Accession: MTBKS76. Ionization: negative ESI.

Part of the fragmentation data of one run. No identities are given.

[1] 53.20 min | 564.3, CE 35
"peak_mz","norm. int."
"504.1","100"
"505.2","29"

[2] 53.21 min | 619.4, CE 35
"peak_mz","norm. int."
"291.1","6"
"353.0","6"
"361.5","5"
"365.2","7"
"378.9","7"
"396.1","7"
"424.9","9"
"431.9","6"
"435.3","7"
"438.0","6"
"456.5","5"
"464.9","12"
"481.8","9"
"483.0","27"
"483.7","51"
"490.5","20"
"494.7","7"
"524.2","11"
"527.2","5"
"527.9","7"
"533.7","18"
"536.6","5"
"550.5","26"
"551.2","35"
"552.0","32"
"557.6","15"
"558.4","12"
"559.5","7"
"560.9","8"
"562.2","5"
"571.8","8"
"573.0","42"
"573.9","100"
"575.2","17"
"576.5","5"
"617.1","20"

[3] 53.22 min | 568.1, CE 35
"peak_mz","norm. int."
"207.1","24"
"304.1","13"
"324.9","4"
"347.9","100"
"500.8","8"
"505.3","6"
"506.2","16"
"507.3","4"
"509.1","4"
"510.3","4"
"522.2","5"

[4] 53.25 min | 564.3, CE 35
"peak_mz","norm. int."
"504.2","100"
"505.2","26"

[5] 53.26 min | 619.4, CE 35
"peak_mz","norm. int."
"221.2","7"
"255.5","8"
"307.2","7"
"325.3","9"
"358.9","5"
"398.0","14"
"399.2","9"
"415.0","8"
"428.5","11"
"464.7","39"
"466.8","20"
"481.6","8"
"483.2","15"
"483.9","18"
"484.9","15"
"488.0","9"
"498.0","6"
"549.7","13"
"550.8","60"
"551.7","39"
"552.9","40"
"555.2","15"
"558.2","7"
"560.7","8"
"562.9","7"
"572.5","47"
"573.7","100"
"574.4","14"
"577.1","7"
"587.6","11"
"600.9","33"
"602.5","16"

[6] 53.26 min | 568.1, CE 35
"peak_mz","norm. int."
"207.0","18"
"304.0","15"
"347.8","100"
"349.0","5"
"498.9","5"
"500.7","5"
"504.5","5"
"506.2","25"
"521.8","4"

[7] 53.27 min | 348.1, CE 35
"peak_mz","norm. int."
"206.9","100"
"208.0","14"
"290.8","27"
"292.9","4"
"304.1","100"
"305.0","22"

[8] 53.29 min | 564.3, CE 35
"peak_mz","norm. int."
"504.2","100"
"505.2","20"

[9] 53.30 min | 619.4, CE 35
"peak_mz","norm. int."
"248.3","16"
"272.5","13"
"307.1","8"
"360.9","8"
"369.0","13"
"376.1","9"
"399.9","13"
"431.4","12"
"432.3","10"
"454.6","13"
"465.2","12"
"480.9","16"
"481.8","19"
"484.1","57"
"492.8","25"
"499.7","17"
"505.7","11"
"550.1","19"
"550.7","62"
"551.6","45"
"552.2","22"
"559.9","9"
"562.8","8"
"571.7","22"
"572.7","42"
"573.4","100"
"574.0","33"
"574.7","32"
"575.4","21"
"577.7","9"
"581.9","8"
"587.6","20"
"599.3","12"
"600.8","12"
"601.6","18"
"619.7","11"

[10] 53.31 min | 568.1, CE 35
"peak_mz","norm. int."
"207.1","13"
"218.9","4"
"303.9","17"
"322.9","3"
"347.8","100"
"500.9","5"
"506.1","18"
"508.8","6"
"510.6","5"
"521.2","3"
"521.9","7"

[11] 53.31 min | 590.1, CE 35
"peak_mz","norm. int."
"207.1","45"
"208.3","4"
"286.8","4"
"304.1","100"
"305.1","7"
"328.7","3"
"348.3","8"
"415.0","5"
"433.3","5"
"448.9","76"
"450.0","22"
"452.9","9"
"463.0","7"
"497.2","8"
"501.9","4"
"511.1","3"
"516.8","10"
"520.1","11"
"521.2","11"
"522.7","65"
"531.9","50"
"532.8","16"
"541.9","14"
"542.9","29"
"544.0","10"
"571.1","5"

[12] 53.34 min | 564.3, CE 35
"peak_mz","norm. int."
"504.2","100"
"505.2","26"

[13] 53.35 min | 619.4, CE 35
"peak_mz","norm. int."
"220.9","12"
"276.2","5"
"315.8","11"
"391.1","7"
"392.4","10"
"398.7","18"
"411.4","10"
"422.3","15"
"425.1","6"
"433.2","9"
"464.1","12"
"465.0","16"
"465.7","13"
"468.6","7"
"479.2","5"
"482.6","35"
"483.3","7"
"484.0","30"
"499.9","6"
"521.2","6"
"532.6","8"
"534.2","9"
"536.5","7"
"547.3","6"
"549.7","5"
"550.8","32"
"551.8","39"
"552.6","7"
"561.3","7"
"572.4","39"
"573.7","100"
"574.4","22"
"578.6","8"
"600.0","5"
"601.0","10"
"609.8","18"

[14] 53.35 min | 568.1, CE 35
"peak_mz","norm. int."
"207.0","21"
"219.0","3"
"304.1","10"
"347.8","100"
"348.9","9"
"500.2","6"
"506.2","18"
"521.7","7"

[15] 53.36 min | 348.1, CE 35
"peak_mz","norm. int."
"206.9","90"
"208.0","12"
"290.9","22"
"304.0","100"
"305.0","17"

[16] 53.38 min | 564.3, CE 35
"peak_mz","norm. int."
"504.2","100"
"505.3","24"

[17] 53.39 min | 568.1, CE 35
"peak_mz","norm. int."
"207.0","14"
"304.0","24"
"347.9","100"
"348.9","4"
"498.7","4"
"506.2","15"
"520.2","3"
"522.1","3"

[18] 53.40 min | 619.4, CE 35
"peak_mz","norm. int."
"222.2","13"
"335.3","11"
"348.9","16"
"354.0","25"
"373.8","14"
"377.0","34"
"387.1","13"
"416.0","13"
"417.9","26"
"437.9","16"
"449.9","21"
"465.5","19"
"468.6","17"
"483.4","75"
"494.1","9"
"506.1","19"
"515.8","13"
"517.1","22"
"530.1","33"
"533.8","15"
"534.8","10"
"538.3","23"
"540.3","14"
"546.2","54"
"549.7","54"
"550.7","43"
"551.8","59"
"559.3","11"
"561.5","28"
"571.7","20"
"573.1","84"
"573.8","100"
"575.5","16"
"592.6","35"
"599.9","11"
"602.4","29"

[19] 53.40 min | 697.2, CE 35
"peak_mz","norm. int."
"207.1","6"
"304.1","14"
"347.9","81"
"387.8","11"
"424.7","9"
"460.0","11"
"494.0","7"
"538.0","36"
"541.0","11"
"556.2","10"
"560.5","7"
"573.3","12"
"574.5","6"
"578.9","7"
"582.1","32"
"593.0","62"
"594.0","19"
"599.3","100"
"600.2","35"
"618.9","26"
"620.2","8"
"621.2","8"
"629.3","11"
"630.2","15"
"637.1","6"
"638.6","14"
"640.7","37"
"649.0","13"
"650.1","20"
"651.5","29"
"653.0","48"
"664.2","8"
"673.3","5"
"675.7","11"
"678.1","8"
"678.9","9"

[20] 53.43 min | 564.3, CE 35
"peak_mz","norm. int."
"504.2","100"
"505.1","25"

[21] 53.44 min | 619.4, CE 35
"peak_mz","norm. int."
"235.1","14"
"273.1","10"
"296.0","16"
"303.9","13"
"316.7","10"
"355.0","16"
"417.1","9"
"428.9","9"
"433.4","9"
"442.9","9"
"448.0","29"
"461.1","21"
"466.5","19"
"467.2","31"
"476.0","30"
"482.1","26"
"483.9","71"
"505.8","19"
"513.4","14"
"514.7","15"
"526.5","14"
"532.9","9"
"538.9","12"
"545.7","21"
"550.9","60"
"552.9","17"
"571.7","58"
"572.9","96"
"573.8","100"
"575.2","18"
"575.8","13"
"588.9","13"
"599.2","25"
"599.8","22"
"601.0","10"
"602.0","12"

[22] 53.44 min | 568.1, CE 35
"peak_mz","norm. int."
"206.9","21"
"218.9","4"
"304.1","18"
"347.3","7"
"347.9","100"
"348.9","9"
"484.6","5"
"499.5","5"
"500.9","5"
"504.1","3"
"505.0","6"
"506.2","38"
"507.3","4"
"508.2","4"
"521.5","10"
"522.7","5"

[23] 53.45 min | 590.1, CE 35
"peak_mz","norm. int."
"178.5","4"
"207.0","87"
"207.9","4"
"209.2","3"
"293.3","4"
"304.1","99"
"305.1","16"
"332.7","4"
"349.3","4"
"361.2","8"
"366.2","4"
"392.2","6"
"448.9","100"
"449.8","25"
"454.8","6"
"462.7","9"
"465.1","3"
"496.9","5"
"500.6","5"
"502.5","4"
"505.7","4"
"520.0","10"
"520.9","28"
"522.7","99"
"523.6","6"
"531.8","86"
"532.8","28"
"541.5","15"
"542.2","5"
"543.0","24"
"544.0","13"
"544.8","26"
"545.5","8"
"547.0","6"
"563.5","4"
"571.1","5"

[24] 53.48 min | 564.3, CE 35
"peak_mz","norm. int."
"504.2","100"
"505.3","31"

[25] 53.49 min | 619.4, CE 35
"peak_mz","norm. int."
"219.1","9"
"221.0","12"
"354.1","7"
"355.2","8"
"361.2","11"
"364.3","11"
"391.3","10"
"400.3","13"
"415.3","11"
"434.4","10"
"448.4","9"
"464.9","13"
"465.6","19"
"483.4","7"
"493.5","8"
"502.6","11"
"505.8","12"
"515.9","22"
"537.9","11"
"548.7","7"
"549.6","50"
"550.6","65"
"551.8","44"
"552.7","68"
"561.0","9"
"562.6","34"
"568.6","8"
"570.6","12"
"572.2","40"
"573.5","100"
"574.2","36"
"575.2","18"
"584.6","18"
"587.8","19"
"598.2","8"
"600.9","14"

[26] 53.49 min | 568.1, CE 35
"peak_mz","norm. int."
"207.1","28"
"304.1","19"
"347.8","100"
"348.9","4"
"506.2","33"
"507.2","6"
"521.0","4"
"521.8","4"

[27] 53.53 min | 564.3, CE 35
"peak_mz","norm. int."
"504.2","100"
"505.3","21"

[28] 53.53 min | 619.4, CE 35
"peak_mz","norm. int."
"247.1","14"
"277.9","11"
"295.0","18"
"305.1","15"
"309.9","12"
"319.1","9"
"349.0","9"
"354.9","28"
"361.8","7"
"376.3","17"
"388.4","11"
"395.5","13"
"409.1","10"
"433.1","12"
"460.9","10"
"467.0","15"
"468.6","9"
"476.8","15"
"483.8","39"
"489.1","9"
"530.2","9"
"542.5","18"
"549.7","70"
"550.5","32"
"551.4","10"
"552.0","57"
"553.0","31"
"562.3","34"
"571.9","56"
"573.0","82"
"573.9","100"
"575.6","44"
"590.5","24"
"598.8","9"
"600.2","12"
"600.9","17"

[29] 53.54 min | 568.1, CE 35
"peak_mz","norm. int."
"207.1","17"
"219.1","3"
"304.1","12"
"347.9","100"
"348.9","5"
"499.2","4"
"506.1","28"
"507.3","7"
"520.9","5"
"522.1","3"
"546.7","3"

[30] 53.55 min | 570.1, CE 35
"peak_mz","norm. int."
"207.1","26"
"208.2","4"
"304.1","18"
"305.2","4"
"347.8","100"
"348.9","40"
"349.9","11"
"351.1","4"
"416.7","4"
"434.2","3"
"484.8","4"
"500.8","9"
"502.1","5"
"502.9","11"
"522.7","5"
"523.8","16"
"524.9","5"
"526.4","4"
